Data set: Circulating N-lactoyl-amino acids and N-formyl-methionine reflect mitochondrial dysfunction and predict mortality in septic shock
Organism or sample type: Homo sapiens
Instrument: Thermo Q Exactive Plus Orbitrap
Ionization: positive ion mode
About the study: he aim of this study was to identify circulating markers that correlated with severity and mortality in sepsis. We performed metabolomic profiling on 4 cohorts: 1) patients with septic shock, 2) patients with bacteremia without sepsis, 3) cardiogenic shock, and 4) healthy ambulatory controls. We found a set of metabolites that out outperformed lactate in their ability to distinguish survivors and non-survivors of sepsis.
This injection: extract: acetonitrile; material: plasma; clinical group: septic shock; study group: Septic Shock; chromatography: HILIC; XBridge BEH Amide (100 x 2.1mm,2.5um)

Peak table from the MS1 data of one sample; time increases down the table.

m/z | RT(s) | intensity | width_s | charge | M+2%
149.095 | 86 | 7.1e5 | 8 | - | -
137.083 | 87 | 5.2e5 | 4 | - | -
283.154 | 88 | 1.1e6 | 6 | - | -
109.065 | 88 | 9.6e5 | 6 | - | -
209.117 | 88 | 9.1e5 | 8 | - | -
193.122 | 88 | 8.7e5 | 8 | - | -
88.076 | 88 | 8.5e5 | 5 | - | -
155.107 | 88 | 8.1e5 | 6 | - | -
169.122 | 88 | 7.6e5 | 7 | - | -
99.044 | 88 | 7.4e5 | 7 | - | -
89.616 | 88 | 6.8e5 | 7 | - | -
367.211 | 88 | 6.7e5 | 5 | - | -
127.075 | 88 | 6.7e5 | 6 | - | -
235.026 | 88 | 6.5e5 | 3 | - | -
255.159 | 88 | 6.3e5 | 5 | - | -
90.064 | 88 | 6.3e5 | 5 | - | -
111.080 | 88 | 6.2e5 | 6 | - | -
172.133 | 88 | 6.1e5 | 8 | - | -
353.232 | 88 | 6.1e5 | 5 | - | -
107.086 | 88 | 6.0e5 | 6 | - | -
201.112 | 88 | 6.0e5 | 5 | - | -
311.185 | 88 | 5.9e5 | 9 | - | -
581.239 | 88 | 5.3e5 | 5 | 1 | -
318.191 | 88 | 5.2e5 | 5 | - | -
93.070 | 88 | 5.1e5 | 6 | - | -
151.111 | 88 | 4.9e5 | 8 | - | -
135.080 | 88 | 4.7e5 | 9 | - | -
141.091 | 88 | 4.7e5 | 7 | - | -
169.086 | 88 | 4.5e5 | 6 | - | -
349.201 | 88 | 4.5e5 | 6 | - | -
133.101 | 88 | 4.4e5 | 8 | - | -
209.153 | 88 | 4.3e5 | 8 | - | -
118.065 | 88 | 4.2e5 | 13 | - | -
121.101 | 88 | 4.2e5 | 6 | - | -
207.138 | 88 | 4.0e5 | 8 | - | -
108.044 | 88 | 4.0e5 | 6 | - | -
279.159 | 88 | 3.9e5 | 8 | - | -
97.065 | 88 | 3.9e5 | 7 | - | -
105.070 | 88 | 3.9e5 | 7 | - | -
187.096 | 88 | 3.9e5 | 7 | - | -
125.060 | 88 | 3.8e5 | 6 | - | -
233.154 | 88 | 3.7e5 | 12 | - | -
379.247 | 88 | 3.6e5 | 5 | - | -
235.133 | 88 | 3.4e5 | 5 | - | -
179.107 | 88 | 3.4e5 | 8 | - | -
365.195 | 88 | 3.4e5 | 5 | - | -
402.248 | 88 | 3.4e5 | 5 | - | -
195.138 | 88 | 3.3e5 | 5 | - | -
227.164 | 88 | 3.3e5 | 5 | - | -
197.117 | 88 | 3.3e5 | 7 | - | -
435.274 | 88 | 3.2e5 | 6 | - | -
151.075 | 88 | 3.0e5 | 15 | - | -
377.232 | 88 | 3.0e5 | 5 | - | -
325.201 | 88 | 3.0e5 | 5 | - | -
321.206 | 88 | 2.8e5 | 6 | - | -
130.086 | 88 | 2.8e5 | 5 | - | -
128.070 | 88 | 2.8e5 | 6 | - | -
269.138 | 88 | 2.7e5 | 8 | - | -
252.028 | 88 | 2.6e5 | 6 | - | -
181.122 | 88 | 2.5e5 | 14 | - | -
163.112 | 88 | 2.4e5 | 7 | - | -
177.127 | 88 | 2.4e5 | 8 | - | -
147.117 | 88 | 2.1e5 | 8 | - | -
121.065 | 88 | 2.1e5 | 15 | - | -
433.258 | 88 | 2.0e5 | 12 | - | -
263.164 | 88 | 1.9e5 | 5 | - | -
391.284 | 88 | 1.9e5 | 55 | - | -
327.216 | 88 | 1.8e5 | 5 | - | -
352.220 | 88 | 1.8e5 | 8 | - | -
421.295 | 88 | 1.8e5 | 9 | - | -
363.253 | 88 | 1.7e5 | 8 | - | -
161.132 | 88 | 1.5e5 | 6 | - | -
449.253 | 88 | 1.4e5 | 5 | - | -
197.153 | 88 | 1.4e5 | 6 | - | -
341.196 | 88 | 1.4e5 | 10 | - | -
182.081 | 89 | 1.2e6 | 7 | - | -
790.574 | 89 | 1.1e6 | 5 | 1 | -
246.170 | 89 | 9.4e5 | 6 | - | -
575.255 | 89 | 7.3e5 | 6 | - | -
346.122 | 89 | 6.5e5 | 6 | - | -
830.568 | 89 | 5.8e5 | 7 | 1 | -
227.128 | 89 | 5.1e5 | 13 | - | -
848.652 | 89 | 4.2e5 | 5 | - | -
363.216 | 89 | 4.2e5 | 8 | - | -
269.174 | 89 | 3.8e5 | 12 | - | -
198.128 | 89 | 3.5e5 | 5 | - | -
816.590 | 89 | 3.5e5 | 5 | - | -
850.667 | 89 | 2.7e5 | 13 | - | -
876.682 | 89 | 2.6e5 | 12 | - | -
131.107 | 89 | 2.3e5 | 6 | - | -
353.196 | 89 | 2.2e5 | 14 | - | -
418.243 | 89 | 1.7e5 | 6 | - | -
149.117 | 90 | 1.1e6 | 7 | - | -
89.728 | 90 | 1.0e6 | 5 | - | -
822.634 | 90 | 8.0e5 | 8 | 1 | 28
279.064 | 90 | 7.8e5 | 8 | - | -
804.553 | 90 | 7.7e5 | 5 | 1 | -
125.000 | 90 | 7.6e5 | 5 | - | -
378.111 | 90 | 7.5e5 | 6 | - | -
89.952 | 90 | 6.0e5 | 5 | - | -
